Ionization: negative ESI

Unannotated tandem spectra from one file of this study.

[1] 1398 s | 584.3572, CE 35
241.0125 / 23, 255.2334 / 21, 267.2338 / 30, 285.1249 / 36, 403.2252 / 21, 406.2643 / 89, 407.2677 / 188, 408.2617 / 164, 409.2642 / 23, 464.2840 / 233, 465.2871 / 40, 480.3096 / 999, 481.3130 / 118, 517.3175 / 30, 526.2929 / 23, 538.5203 / 28, 540.2138 / 40, 541.3546 / 20

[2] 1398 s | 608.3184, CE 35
255.2330 / 102, 277.1441 / 452, 409.2355 / 765, 410.2389 / 92, 432.2777 / 76, 435.2514 / 329, 479.3005 / 123, 480.3080 / 306, 494.3218 / 166, 504.3080 / 195, 540.3296 / 708, 541.3338 / 130, 548.2963 / 999, 549.2985 / 188, 555.3279 / 92, 573.4526 / 65, 589.4460 / 64, 591.4623 / 142

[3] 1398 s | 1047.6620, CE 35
480.3097 / 796, 481.3130 / 161, 490.3300 / 41, 491.3352 / 77, 492.3092 / 789, 493.3140 / 84, 526.2930 / 60, 527.2989 / 62, 540.3305 / 999, 541.3338 / 182, 551.3530 / 67, 551.3962 / 35, 551.4667 / 15, 552.3310 / 757, 553.3320 / 25, 553.3373 / 37, 987.6426 / 263, 988.6461 / 79

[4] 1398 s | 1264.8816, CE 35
504.3090 / 39, 564.3295 / 39, 659.5103 / 11, 685.5275 / 999, 686.5311 / 258, 745.5489 / 553, 746.5518 / 175, 770.5672 / 23, 1005.9719 / 25, 1105.9642 / 208, 1204.8591 / 87, 1205.8634 / 52

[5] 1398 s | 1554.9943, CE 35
480.3089 / 989, 481.3123 / 127, 504.3089 / 646, 505.3119 / 84, 540.3298 / 999, 541.3332 / 180, 564.3298 / 484, 565.3333 / 63, 685.5260 / 49, 745.5521 / 14, 975.6419 / 91, 999.6399 / 187, 1000.6452 / 64, 1035.6617 / 89, 1059.6600 / 212, 1060.6707 / 92, 1497.6942 / 16, 1524.4115 / 10

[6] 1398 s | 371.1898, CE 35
235.9258 / 368, 309.2797 / 191, 311.2948 / 88, 314.1508 / 85, 327.1621 / 362, 327.1958 / 115, 327.2336 / 116, 327.2900 / 999, 328.1658 / 61, 328.2933 / 95, 335.1317 / 323, 336.1341 / 60, 352.2568 / 67, 353.1422 / 574, 353.2116 / 64, 353.2694 / 365, 353.3053 / 68, 354.1454 / 156

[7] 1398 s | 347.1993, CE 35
199.1701 / 139, 230.9858 / 171, 233.1543 / 80, 259.1448 / 235, 259.2063 / 130, 278.1476 / 68, 280.9827 / 999, 285.1857 / 75, 285.2221 / 101, 303.1595 / 68, 303.1961 / 285, 303.2328 / 192, 311.2223 / 945, 312.2255 / 108, 329.1753 / 282, 329.1974 / 169, 329.2124 / 134, 329.2330 / 67

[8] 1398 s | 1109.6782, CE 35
329.2490 / 65, 480.3095 / 517, 481.3131 / 66, 540.3305 / 617, 541.3341 / 90, 554.3248 / 999, 555.3280 / 162, 613.4444 / 11, 614.3456 / 863, 615.3483 / 141, 1049.6558 / 218, 1050.6609 / 71

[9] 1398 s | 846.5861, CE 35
279.2331 / 21, 742.5380 / 999, 743.5414 / 288, 785.6525 / 279, 786.5689 / 30, 786.6565 / 232, 787.6603 / 19, 796.5798 / 22

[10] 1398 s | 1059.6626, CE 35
480.3093 / 827, 481.3128 / 101, 504.3093 / 948, 505.3126 / 117, 540.3302 / 999, 541.3336 / 131, 564.3301 / 934, 565.3331 / 149, 999.6405 / 293, 1000.6450 / 81

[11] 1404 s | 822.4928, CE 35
277.1450 / 671, 278.1484 / 65, 305.2491 / 156, 306.2526 / 16, 459.2517 / 12, 530.3250 / 999, 531.3281 / 195, 763.4184 / 14

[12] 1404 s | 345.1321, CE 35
197.1157 / 116, 277.1443 / 999, 278.1477 / 128, 328.1547 / 10

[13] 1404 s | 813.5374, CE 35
303.2326 / 23, 480.3091 / 12, 614.4554 / 37, 640.4708 / 34, 641.4761 / 17, 685.5279 / 487, 686.5315 / 95, 699.5439 / 21, 744.5513 / 19, 745.5493 / 764, 746.5527 / 217, 752.5588 / 462, 753.5053 / 48, 753.5147 / 123, 753.5736 / 169, 754.5177 / 16, 754.5765 / 999, 813.5270 / 14

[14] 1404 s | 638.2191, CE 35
187.9572 / 51, 205.9677 / 50, 212.0511 / 23, 214.0667 / 23, 231.9471 / 62, 247.9419 / 23, 249.9576 / 101, 277.1446 / 304, 278.1480 / 29, 316.0772 / 37, 318.0927 / 25, 342.1867 / 63, 360.0670 / 23, 362.0827 / 16, 378.0774 / 19, 490.2023 / 999, 491.2027 / 169, 491.2339 / 19

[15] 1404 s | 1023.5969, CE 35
448.3067 / 460, 449.3099 / 46, 480.3094 / 16, 528.2634 / 999, 529.2660 / 107, 542.2786 / 15

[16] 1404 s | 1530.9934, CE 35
480.3089 / 966, 481.3123 / 159, 540.3297 / 999, 541.3333 / 200, 975.6400 / 160, 976.6453 / 66, 1035.6613 / 169, 1036.6649 / 90

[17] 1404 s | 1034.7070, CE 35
480.3095 / 18, 671.4655 / 12, 742.5384 / 999, 743.5412 / 235

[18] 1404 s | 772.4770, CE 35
233.1551 / 11, 255.2334 / 151, 256.2367 / 12, 277.1449 / 999, 278.1482 / 101, 279.2333 / 13, 281.2493 / 53, 282.2524 / 13, 283.2648 / 11, 480.3094 / 907, 481.3126 / 149, 713.4029 / 12

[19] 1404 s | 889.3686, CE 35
277.1447 / 40, 445.3193 / 174, 592.3392 / 11, 593.3352 / 755, 594.3379 / 105, 611.2155 / 33, 613.2305 / 18, 741.3510 / 999, 742.3536 / 237

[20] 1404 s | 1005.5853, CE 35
430.2972 / 34, 510.2535 / 999, 511.2568 / 141, 524.2690 / 21

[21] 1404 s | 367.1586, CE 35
200.9541 / 53, 239.1284 / 36, 251.1285 / 53, 255.1598 / 68, 269.1391 / 35, 287.2379 / 91, 305.2131 / 34, 305.2482 / 999, 306.2512 / 116, 307.2273 / 201, 321.2432 / 72, 323.2227 / 92, 323.2586 / 817, 324.2621 / 78, 331.2275 / 61, 349.2024 / 99, 349.2377 / 685, 350.2411 / 70

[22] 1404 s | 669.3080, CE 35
369.1745 / 999, 370.1780 / 130, 521.2915 / 209, 522.2952 / 38

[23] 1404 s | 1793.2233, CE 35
540.3298 / 819, 541.3333 / 295, 742.5377 / 999, 743.5417 / 660, 744.5456 / 61, 802.5589 / 890, 803.5624 / 649, 804.5660 / 64, 975.6393 / 72, 976.6445 / 55, 1035.6613 / 55, 1036.6643 / 35, 1237.8698 / 272, 1238.8730 / 447, 1239.8770 / 79, 1297.8903 / 234, 1298.8939 / 466, 1299.8973 / 85

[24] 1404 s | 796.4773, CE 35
277.1449 / 886, 278.1485 / 90, 279.2335 / 170, 280.2366 / 17, 283.2648 / 12, 303.2331 / 12, 304.2369 / 11, 305.2492 / 19, 331.2643 / 23, 332.2679 / 18, 433.2367 / 13, 504.3091 / 999, 505.3125 / 188, 621.3994 / 42, 737.4027 / 15, 743.5409 / 13

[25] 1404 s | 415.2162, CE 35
173.1188 / 57, 278.9149 / 71, 279.2332 / 194, 317.0311 / 52, 326.1550 / 250, 346.9024 / 95, 347.1868 / 72, 353.2482 / 59, 368.9767 / 122, 370.9835 / 73, 371.1520 / 55, 371.2227 / 97, 371.2586 / 240, 371.2957 / 77, 388.2158 / 65, 395.2377 / 999, 396.2416 / 109, 397.2344 / 274

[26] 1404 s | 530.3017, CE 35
305.2487 / 202, 306.2520 / 29, 480.3090 / 999, 481.3123 / 188

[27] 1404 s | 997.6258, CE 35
305.2481 / 51, 452.2776 / 999, 453.2809 / 98, 502.2930 / 387, 503.2960 / 51, 951.5480 / 29

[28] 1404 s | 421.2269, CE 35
144.8820 / 112, 152.9955 / 477, 227.1286 / 470, 273.0012 / 292, 273.0180 / 73, 273.1470 / 639, 277.1442 / 999, 278.1475 / 108, 283.2639 / 78, 284.2673 / 354, 291.0903 / 222, 341.2687 / 214, 349.2413 / 73, 377.0270 / 472, 377.2338 / 77, 377.2693 / 199, 377.3053 / 143, 403.2856 / 118

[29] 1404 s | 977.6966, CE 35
277.1447 / 25, 685.5285 / 999, 686.5308 / 207, 918.6227 / 18

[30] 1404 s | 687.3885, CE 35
409.2355 / 999, 410.2387 / 99
